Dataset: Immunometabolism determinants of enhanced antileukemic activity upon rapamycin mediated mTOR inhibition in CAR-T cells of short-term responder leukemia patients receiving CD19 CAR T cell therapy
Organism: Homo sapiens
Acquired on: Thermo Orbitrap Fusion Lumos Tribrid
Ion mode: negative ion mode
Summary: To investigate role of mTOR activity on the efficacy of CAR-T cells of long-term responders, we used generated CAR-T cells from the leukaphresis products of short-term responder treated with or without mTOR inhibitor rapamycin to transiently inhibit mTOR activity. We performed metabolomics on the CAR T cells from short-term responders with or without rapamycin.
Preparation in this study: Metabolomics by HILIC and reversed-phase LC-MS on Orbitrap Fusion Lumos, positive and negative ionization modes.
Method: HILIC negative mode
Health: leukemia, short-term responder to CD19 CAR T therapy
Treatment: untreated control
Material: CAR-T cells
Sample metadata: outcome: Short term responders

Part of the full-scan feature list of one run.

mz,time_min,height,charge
254.961,0.15,1.2e5,-
146.046,0.15,7.6e4,-
212.911,0.15,6.4e4,-
236.992,0.15,4.5e4,-
244.965,0.15,4.4e4,-
113.994,0.16,2.5e5,-
174.947,0.16,1.2e5,-
196.895,0.16,1.1e5,-
99.009,0.16,1.1e5,-
231.944,0.16,4.3e4,-
256.846,0.17,5.9e4,-
219.978,0.17,5.8e4,-
191.020,0.18,3.2e5,-
305.082,0.18,8.7e4,-
299.006,0.18,8.4e4,-
198.983,0.18,5.8e4,-
278.987,0.18,5.4e4,-
265.929,0.19,9.3e4,-
268.942,0.19,9.0e4,-
236.953,0.19,4.2e4,-
93.009,0.21,5.9e5,-
215.960,0.21,1.0e5,-
124.002,0.21,8.7e4,-
217.960,0.21,7.6e4,-
158.946,0.21,6.2e4,-
154.991,0.21,5.5e4,-
223.954,0.21,4.9e4,-
192.959,0.21,4.6e4,-
112.989,0.21,1.0e5,-
243.931,0.21,8.3e4,-
303.952,0.21,4.3e4,-
120.057,0.22,6.9e4,-
114.920,0.23,4.8e4,-
88.015,0.24,8.8e4,-
75.009,0.25,5.8e5,-
156.912,0.25,5.5e5,-
113.994,0.26,2.5e5,-
111.045,0.26,4.4e4,-
131.035,0.27,8.4e4,-
213.056,0.27,6.1e4,-
112.990,0.28,1.2e5,-
114.921,0.28,4.9e4,-
114.920,0.31,5.0e4,-
116.932,0.33,1.4e5,-
158.946,0.33,7.0e4,-
410.162,0.34,5.4e4,-
160.935,0.35,2.1e5,-
89.021,0.37,1.3e5,-
112.990,0.39,1.4e5,-
182.997,0.39,4.6e4,-
244.976,0.40,4.6e4,-
141.895,0.41,1.3e5,-
122.025,0.43,6.6e4,-
116.933,0.44,1.2e5,-
288.024,0.44,4.8e4,-
156.005,0.46,6.0e4,-
112.989,0.47,1.4e5,-
116.933,0.47,1.4e5,-
288.010,0.47,8.6e4,-
396.147,0.47,5.7e4,-
114.920,0.47,4.5e4,-
182.997,0.48,4.4e4,-
122.084,0.49,4.9e4,-
112.981,0.52,9.4e4,-
232.925,0.53,2.4e5,-
113.994,0.53,2.2e5,-
110.025,0.53,5.7e4,-
109.041,0.53,4.4e4,-
111.020,0.54,1.4e5,-
116.924,0.54,9.8e4,-
156.998,0.54,8.1e4,-
161.936,0.55,4.8e4,-
256.961,0.56,1.5e5,-
112.982,0.56,1.1e5,-
161.046,0.56,4.1e4,-
158.947,0.57,8.1e4,-
158.946,0.58,8.5e4,-
113.994,0.59,2.3e5,-
116.924,0.59,9.6e4,-
175.001,0.59,4.1e4,-
225.150,0.60,4.4e4,-
114.921,0.61,5.2e4,-
112.982,0.64,8.4e4,-
356.172,0.65,1.1e5,-
264.951,0.65,5.4e4,-
288.029,0.65,4.6e4,-
145.087,0.65,4.6e4,-
242.104,0.65,4.1e4,-
233.924,0.66,4.2e4,-
139.897,0.67,2.6e5,-
264.940,0.67,7.7e4,-
179.071,0.67,7.5e4,-
116.924,0.68,1.0e5,-
158.931,0.68,7.7e4,-
156.001,0.69,1.1e5,-
159.103,0.69,4.9e4,-
126.056,0.73,4.2e4,-
114.921,0.74,5.3e4,-
116.933,0.75,1.2e5,-
187.061,0.75,5.1e4,-
